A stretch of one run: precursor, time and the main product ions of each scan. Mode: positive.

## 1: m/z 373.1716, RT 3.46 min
Very strong: 373.1742
Medium: 371.2041
Weak: 87.0359, 122.0385, 133.0954, 137.0229, 139.0573, 144.0776, 147.1117, 153.0900, 160.1142, 183.1157, 195.0824, 196.0787, 216.1311, 229.1651, 233.1143, 267.0722, 285.0807, 300.2020, 301.9862, 304.0830, 317.0467, 345.1408, 350.1570, 357.2333, 358.1410, 371.1546

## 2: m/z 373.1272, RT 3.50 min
Very strong: 137.0571
Strong: 355.1230
Medium: 161.0538, 177.1137, 185.0873, 189.0511, 201.1271, 203.0243, 219.0657, 224.1755, 235.0724, 236.0786, 249.1055, 250.1544, 251.1170, 254.0914, 268.0690, 298.2677, 312.0911, 326.0969, 327.1198, 328.1393, 335.1826, 353.1262, 353.2135, 354.2196, 357.2000, 373.1297

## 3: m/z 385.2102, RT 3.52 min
Very strong: 237.1592, 385.2068
Strong: 149.0592, 220.1356, 383.2001
Medium: 107.0501, 121.0616, 125.1026, 138.0910, 161.0974, 180.1061, 192.0961, 215.1464, 216.0946, 220.0939, 221.1377, 225.1452, 244.0578, 292.0508, 292.1829, 293.0908, 299.0600, 305.1767, 313.1495, 323.1701, 366.1915, 375.7079, 383.1589

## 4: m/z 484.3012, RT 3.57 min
Very strong: 484.2952
Medium: 165.0879, 301.1081, 303.2179, 349.1349, 420.2852, 466.3060, 482.1878, 482.2799
Weak: 85.8752, 121.0633, 125.1015, 185.0730, 227.0556, 233.1596, 258.1190, 287.1945, 291.1060, 291.1981, 300.6866, 305.1794, 319.0178, 393.0968, 393.7429, 413.2728, 438.2910, 439.1362, 459.2693

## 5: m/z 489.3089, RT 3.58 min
Very strong: 86.0958, 229.1511, 261.1624, 489.3046
Strong: 120.0794, 233.1661, 374.2442
Medium: 116.0714, 119.0490, 209.1127, 230.1624, 234.1685, 242.1056, 289.0882, 297.0290, 303.1432, 313.1103, 328.1131, 374.1848, 375.2336, 396.7090, 403.1857, 422.1303, 469.2946, 470.2009, 471.7785, 474.1466, 487.1541

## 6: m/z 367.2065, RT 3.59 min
Very strong: 367.2059
Strong: 365.1308
Medium: 118.0501, 143.0928, 146.0800, 157.0189, 157.0492, 159.0894, 168.1349, 177.0959, 194.0846, 202.1316, 209.0084, 233.1304, 250.0569, 283.0910, 286.0811, 295.2094, 307.1948, 315.1863, 319.2033, 336.1114, 341.1016, 348.2185, 350.2479, 358.1278
Weak: 84.0814, 337.0924

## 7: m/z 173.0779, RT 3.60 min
Very strong: 173.0804
Strong: 150.0119
Medium: 130.9959, 167.0108
Weak: 120.9708, 122.0206, 131.0849, 133.9291, 148.9754, 149.9395

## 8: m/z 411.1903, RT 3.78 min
Very strong: 177.0541
Strong: 147.0432, 235.1462, 411.1924
Medium: 145.0305, 146.0304, 178.0573, 265.1552
Weak: 115.0861, 117.0340, 149.0573, 166.0698, 218.1630, 248.1317, 261.1083, 263.1233, 266.1594, 293.0898, 310.1738, 311.0415, 316.1538, 339.2473, 347.1339, 380.1308, 383.0503, 391.2741, 409.2184, 409.2773

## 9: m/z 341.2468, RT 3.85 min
Very strong: 341.2514
Medium: 84.0805, 126.0501, 129.0638, 131.0809, 133.0616, 139.0742, 145.0919, 151.1104, 157.1005, 180.0784, 189.0571, 200.1431, 209.0957, 213.1609, 219.1874, 229.1671, 247.1635, 276.0658, 285.1844, 289.0967, 301.1512, 304.1024, 321.1506, 324.2043, 325.1122, 332.6831, 335.7097

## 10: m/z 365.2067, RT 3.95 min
Very strong: 238.1066
Strong: 150.0552, 166.0871, 194.0791, 239.1105, 291.1693, 319.1615
Medium: 134.0598, 138.0897, 148.0771, 164.0685, 231.1487, 245.1170, 273.1528, 320.1664, 347.1469
Weak: 151.0577, 152.0680, 166.0393, 167.0901, 192.0709, 193.0730, 227.1386, 259.1417, 274.1172, 296.0492, 301.1537, 363.1988

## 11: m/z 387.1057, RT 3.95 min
Very strong: 325.1090
Strong: 385.1699
Medium: 111.0497, 127.0879, 137.1294, 145.1017, 149.0252, 161.0929, 167.0755, 179.0895, 183.1212, 193.0473, 201.0531, 222.0674, 233.0575, 249.0637, 252.0645, 261.0889, 262.0962, 301.6754, 329.2624, 343.1278, 351.0880, 353.2442, 369.2389, 370.2453, 371.2463, 385.2610

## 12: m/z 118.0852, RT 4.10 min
Very strong: 118.0860
Medium: 117.0359, 118.0633
Weak: 117.0690

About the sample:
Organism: Mus musculus
Acquired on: maXis
Sample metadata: health: autism spectrum disorder model
Project: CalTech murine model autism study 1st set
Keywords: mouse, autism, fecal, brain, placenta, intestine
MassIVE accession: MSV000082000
